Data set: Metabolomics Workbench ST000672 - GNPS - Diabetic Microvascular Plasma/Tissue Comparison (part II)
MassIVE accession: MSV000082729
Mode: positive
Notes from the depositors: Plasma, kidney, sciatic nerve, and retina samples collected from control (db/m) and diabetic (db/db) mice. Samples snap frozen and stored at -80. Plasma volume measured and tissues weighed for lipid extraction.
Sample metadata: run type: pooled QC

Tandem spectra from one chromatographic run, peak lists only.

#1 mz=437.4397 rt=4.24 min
71.086 3
88.113 36
113.134 4
149.023 73
150.026 31
167.033 13
168.037 5
256.965 9
262.156 4
279.158 7
280.161 13
350.344 8
377.269 9
391.280 14
392.288 100
419.389 15
420.323 4
420.358 3

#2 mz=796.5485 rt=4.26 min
184.072 19
613.476 4
737.469 5
778.535 64
796.543 100

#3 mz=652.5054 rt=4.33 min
88.113 15
100.116 1
184.066 3
220.085 2
261.110 5
524.470 1
525.456 3
543.457 1
592.412 1
593.276 1
593.430 1
593.459 2
599.475 1
611.426 6
617.486 2
621.614 1
635.516 4
652.505 100

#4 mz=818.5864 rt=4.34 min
184.073 12
635.463 6
759.455 9
760.578 1
800.578 17
815.966 1
818.586 100

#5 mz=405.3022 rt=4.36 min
57.073 10
59.062 8
71.089 12
81.069 5
121.026 3
123.113 11
127.149 10
149.022 100
241.025 27
256.966 4
275.167 14
293.170 5
301.014 5
322.221 21
322.245 5
338.965 5
368.801 20
388.165 4

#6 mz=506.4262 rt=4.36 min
74.097 6
88.114 78
100.110 5
102.127 15
116.109 47
116.142 41
124.118 7
213.109 7
336.207 6
367.340 9
423.279 14
433.381 10
446.169 7
446.297 14
447.331 6
453.223 7
489.305 45
506.425 100

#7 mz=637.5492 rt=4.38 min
59.062 14
101.114 1
413.274 1
490.262 2
533.262 2
577.302 4
593.440 1
619.341 1
635.502 1
637.548 100

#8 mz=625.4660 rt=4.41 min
59.061 16
271.114 2
487.347 6
504.464 1
544.486 1
590.431 1
590.517 4
625.473 100

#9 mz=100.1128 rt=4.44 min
53.043 4
55.058 100
83.088 74
100.115 86

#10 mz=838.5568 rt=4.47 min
88.113 1
184.073 13
654.505 1
655.488 5
691.387 1
695.507 2
750.463 3
752.478 1
778.531 2
779.465 5
779.503 1
802.520 2
804.547 5
820.545 16
820.625 1
838.548 100

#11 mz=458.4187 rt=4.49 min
88.113 39
88.125 10
173.048 5
281.238 9
285.166 9
315.173 13
397.284 18
398.292 100
423.424 13

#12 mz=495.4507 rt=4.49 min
59.065 23
59.077 3
102.131 16
301.148 25
376.298 28
377.283 11
413.259 100
413.280 56
436.297 16
436.360 12
495.449 51

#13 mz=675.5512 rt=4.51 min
125.002 4
184.073 100
185.076 32
186.077 14
321.317 4
338.343 34
615.423 3
657.528 4
673.386 2

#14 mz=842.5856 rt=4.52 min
125.002 1
184.073 14
505.478 2
659.456 3
659.526 1
672.451 1
757.560 1
782.460 2
783.461 3
783.520 2
784.602 3
796.551 1
806.563 7
808.572 1
824.578 26
842.587 100

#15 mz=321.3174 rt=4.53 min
57.074 7
81.067 28
84.084 8
88.114 25
138.026 21
149.024 37
157.023 11
180.077 12
220.097 7
238.117 28
238.152 100
261.094 14
303.305 39
304.154 23

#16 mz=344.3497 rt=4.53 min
77.044 3
88.114 8
98.985 18
133.082 3
152.064 4
174.989 10
215.023 7
228.090 6
233.035 3
251.005 12
251.049 5
284.053 2
327.008 30
327.078 100
327.168 3
327.196 16
344.350 77

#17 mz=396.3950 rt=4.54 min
59.063 100
88.115 2
123.119 3
169.095 3
172.038 6
295.199 4
338.334 6
338.350 3
379.305 5
379.353 6
396.394 91

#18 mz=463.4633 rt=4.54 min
58.066 2
88.112 3
123.114 2
165.984 2
179.004 4
180.006 3
247.065 2
248.058 3
307.307 2
324.326 2
390.371 9
390.388 2
403.284 9
428.253 39
445.364 9
445.399 3
446.442 2
463.461 100

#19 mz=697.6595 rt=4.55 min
146.987 5
184.072 21
307.142 3
360.324 46
414.295 8
415.304 4
512.444 17
513.430 3
513.453 26
514.450 78
637.423 17
637.450 3
637.475 7
638.393 7
638.441 100

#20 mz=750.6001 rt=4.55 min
149.022 5
184.070 8
279.154 3
391.270 2
391.290 10
413.266 100
413.300 3

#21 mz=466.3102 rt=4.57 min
74.098 7
75.057 6
119.084 69
293.187 44
293.206 9
343.949 3
371.239 100
405.222 14
466.305 83

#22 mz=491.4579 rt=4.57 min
55.058 2
59.063 2
83.087 5
84.089 3
100.113 57
101.114 31
123.117 5
149.024 2
150.030 2
196.134 2
352.338 2
392.290 2
418.368 22
474.415 1
489.829 1
491.452 100

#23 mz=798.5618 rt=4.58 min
149.023 2
184.073 24
391.283 13
780.552 100
798.560 66

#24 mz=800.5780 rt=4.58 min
184.072 18
782.566 100
800.576 64

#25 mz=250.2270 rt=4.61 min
83.062 5
100.115 5
101.061 3
123.080 5
124.086 38
125.111 2
149.074 11
166.133 53
167.153 2
167.170 4
191.154 3
208.183 98
208.209 3
215.131 5
250.225 100

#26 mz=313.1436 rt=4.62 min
59.062 3
65.040 8
91.056 92
121.029 2
149.024 100
205.089 41
239.072 7
313.146 37

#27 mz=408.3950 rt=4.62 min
71.087 2
113.132 3
149.023 100
167.034 13
261.147 3
279.161 8
391.286 51

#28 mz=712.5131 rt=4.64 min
88.111 100
184.076 28
652.754 72
653.420 54

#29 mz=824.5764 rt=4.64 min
184.073 22
806.566 100
824.575 75

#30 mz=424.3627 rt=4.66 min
88.113 33
133.083 43
137.029 14
149.020 33
177.102 18
184.094 12
195.127 4
239.148 100
254.159 15
323.236 49
325.280 44
389.225 24
407.323 43
407.345 31

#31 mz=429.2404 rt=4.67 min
88.114 4
100.115 1
102.134 2
165.087 4
246.226 4
281.016 2
429.240 100

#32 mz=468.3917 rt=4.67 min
89.064 11
133.087 24
177.116 2
195.121 7
283.174 100
433.382 7
433.403 14
451.354 57

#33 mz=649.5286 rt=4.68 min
125.000 2
184.072 45
562.401 10
649.522 100

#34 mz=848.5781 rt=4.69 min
184.072 14
665.505 5
788.362 2
788.485 2
789.499 8
827.909 1
830.560 60
848.571 100

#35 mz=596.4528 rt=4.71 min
151.075 26
263.235 5
279.240 5
281.247 4
397.385 19
398.382 15
399.387 43
417.374 67
441.373 7
497.460 6
515.469 4
525.465 13
533.480 6
543.478 31
561.482 41
579.400 10
579.477 8
596.455 100

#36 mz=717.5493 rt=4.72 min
124.998 1
184.072 41
327.139 2
338.278 3
597.401 2
616.410 1
621.398 3
621.431 1
657.387 2
657.453 4
659.442 1
681.521 2
699.449 2
699.528 2
717.548 100

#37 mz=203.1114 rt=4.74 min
82.998 73
101.010 81
101.974 9
143.023 15
143.051 100
161.089 13
161.968 25
185.088 4
186.114 8
203.115 40

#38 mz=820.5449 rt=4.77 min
184.072 1
637.474 15
761.468 23
820.542 100

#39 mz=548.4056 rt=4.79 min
125.130 1
155.012 2
173.015 1
273.166 1
317.098 1
376.393 22
394.402 10
474.376 1
474.389 1
475.400 1
489.260 3
505.381 1
530.393 10
530.425 1
531.354 1
548.405 100

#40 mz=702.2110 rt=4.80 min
184.072 64
185.074 3
207.031 3
223.065 13
267.003 5
281.050 14
281.064 4
297.086 9
341.018 38
355.069 33
371.103 50
429.087 33
445.113 35
505.473 3
601.473 5
642.353 5
667.192 13
702.210 100

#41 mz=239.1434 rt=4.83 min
59.055 13
77.046 4
84.079 7
85.082 3
105.033 44
117.092 5
127.055 9
128.035 2
155.043 6
155.058 6
163.073 52
197.089 20
197.108 9
211.147 14
239.140 100

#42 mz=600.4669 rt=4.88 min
89.062 3
133.085 5
177.111 5
177.170 2
395.203 1
405.352 6
415.256 18
453.377 2
491.456 4
518.332 1
540.285 1
547.510 1
565.441 1
583.418 6
583.448 3
600.463 100

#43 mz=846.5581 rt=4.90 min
184.074 1
504.474 1
662.476 1
663.492 14
786.473 1
787.484 22
828.580 1
843.867 1
846.557 100

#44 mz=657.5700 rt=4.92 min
100.113 2
292.201 2
484.377 1
540.460 1
558.460 59
597.405 3
597.428 2
655.426 2
657.564 100

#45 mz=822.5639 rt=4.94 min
184.073 13
639.492 5
763.484 9
804.550 48
822.558 100

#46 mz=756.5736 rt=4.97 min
184.073 89
257.222 7
313.276 43
365.143 10
366.373 12
545.508 45
573.442 21
597.490 82
615.485 10
638.432 8
639.443 19
697.450 24
697.515 22
698.521 35
698.545 17
709.528 12
738.484 33
738.514 100

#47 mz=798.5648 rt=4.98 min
149.022 3
184.072 25
391.283 15
780.550 82
798.561 100

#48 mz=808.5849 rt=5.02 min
184.073 12
623.495 1
625.514 2
697.520 1
723.551 1
749.508 5
790.574 27
806.019 1
808.581 100

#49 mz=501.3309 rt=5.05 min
59.061 12
88.113 5
102.127 5
111.091 20
317.004 5
413.258 9
418.224 5
428.339 8
438.437 22
441.273 3
441.305 6
441.328 6
483.376 10
501.334 100

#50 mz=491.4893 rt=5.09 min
55.058 2
59.064 3
83.087 9
84.090 3
100.113 100
101.114 36
149.022 2
352.351 2
392.287 5
418.406 4
474.466 2
489.833 4
491.489 54

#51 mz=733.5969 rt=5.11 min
184.073 31
675.542 100
733.588 18

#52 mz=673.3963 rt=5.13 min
184.074 100
337.273 24
673.406 6

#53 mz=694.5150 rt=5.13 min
280.264 2
346.011 1
448.777 4
474.467 12
475.474 2
492.475 13
493.477 3
579.533 9
624.413 2
628.399 1
654.425 4
655.423 1
664.967 4
664.989 4
665.484 4
675.534 1
692.313 1
694.515 100

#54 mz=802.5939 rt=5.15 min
184.073 21
784.585 100
802.594 44

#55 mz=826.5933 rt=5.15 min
184.073 22
767.512 3
808.583 100
826.590 76

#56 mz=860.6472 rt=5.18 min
184.073 14
262.253 13
500.483 6
518.492 36
536.503 6
680.538 4
784.579 100
801.462 3
802.592 61
842.600 51

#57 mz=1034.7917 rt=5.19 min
514.459 7
638.448 18
697.523 100
698.527 13
1034.789 36

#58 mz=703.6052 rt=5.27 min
125.000 3
184.073 100
185.076 40
186.078 18
685.548 7
701.322 3

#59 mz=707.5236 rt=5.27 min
184.074 8
492.470 4
494.493 16
500.472 9
500.494 5
518.490 5
524.501 66
648.446 4
648.491 100

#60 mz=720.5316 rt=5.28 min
184.074 9
185.076 2
262.257 1
280.270 2
346.015 1
461.781 2
500.482 8
501.484 1
518.488 8
518.525 1
519.497 2
650.412 1
654.432 1
680.432 4
690.996 6
691.495 3
718.732 1
720.534 100

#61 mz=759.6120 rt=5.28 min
184.073 32
701.558 100

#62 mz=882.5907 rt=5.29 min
184.072 9
184.092 1
304.025 6
697.517 13
697.555 1
719.414 2
719.452 2
723.552 2
723.600 2
763.446 4
806.552 5
806.583 9
821.491 6
822.454 2
822.508 44
824.574 41
865.591 1
882.589 100

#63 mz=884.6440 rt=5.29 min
184.075 15
699.531 17
699.571 3
701.564 2
808.580 100
822.518 2
824.509 3
826.593 51
826.672 2
884.642 25

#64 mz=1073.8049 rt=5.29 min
540.474 8
664.467 18
665.472 3
723.541 100
724.545 15
1073.815 38

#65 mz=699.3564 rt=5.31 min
146.976 6
184.072 73
338.272 6
474.480 9
515.466 9
516.468 17
516.502 16
517.469 2
638.429 18
640.468 100
640.512 4
664.472 16
665.482 8
675.509 3
675.545 29
682.421 3
697.491 4
697.522 48

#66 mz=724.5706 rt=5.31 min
540.473 12
541.477 68
664.467 10
665.469 100
722.227 3

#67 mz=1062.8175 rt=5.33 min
184.073 15
540.472 5
664.466 16
701.556 100
702.564 15
715.575 2
723.536 81
724.542 15
1062.817 68

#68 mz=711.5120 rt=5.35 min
59.062 12
528.475 65
652.467 100
698.535 4
699.521 3
699.549 3
700.476 3

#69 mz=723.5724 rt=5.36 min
500.481 2
540.474 62
664.467 100
721.233 3

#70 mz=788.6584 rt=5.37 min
184.072 38
599.500 3
603.520 2
701.558 100
730.531 6
770.603 3

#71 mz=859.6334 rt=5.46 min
413.266 100
469.365 17
799.513 2
801.579 4
859.638 54

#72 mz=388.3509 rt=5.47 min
57.073 3
71.087 4
95.087 5
109.102 5
111.048 6
129.053 12
147.062 3
177.117 3
249.258 3
267.271 53
284.295 100
328.081 3
344.311 19
353.197 8
358.258 5
371.230 16
371.315 15
388.346 47

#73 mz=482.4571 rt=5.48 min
59.062 2
88.121 3
221.134 3
236.238 6
252.284 9
264.270 100
282.272 14
283.171 26
434.441 4
446.438 31
464.443 72
464.461 27
465.365 9
465.397 6
465.481 18
482.457 39

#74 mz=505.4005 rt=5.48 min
59.063 100
123.119 20
432.377 41
432.389 28
432.425 46
445.366 28
488.471 20
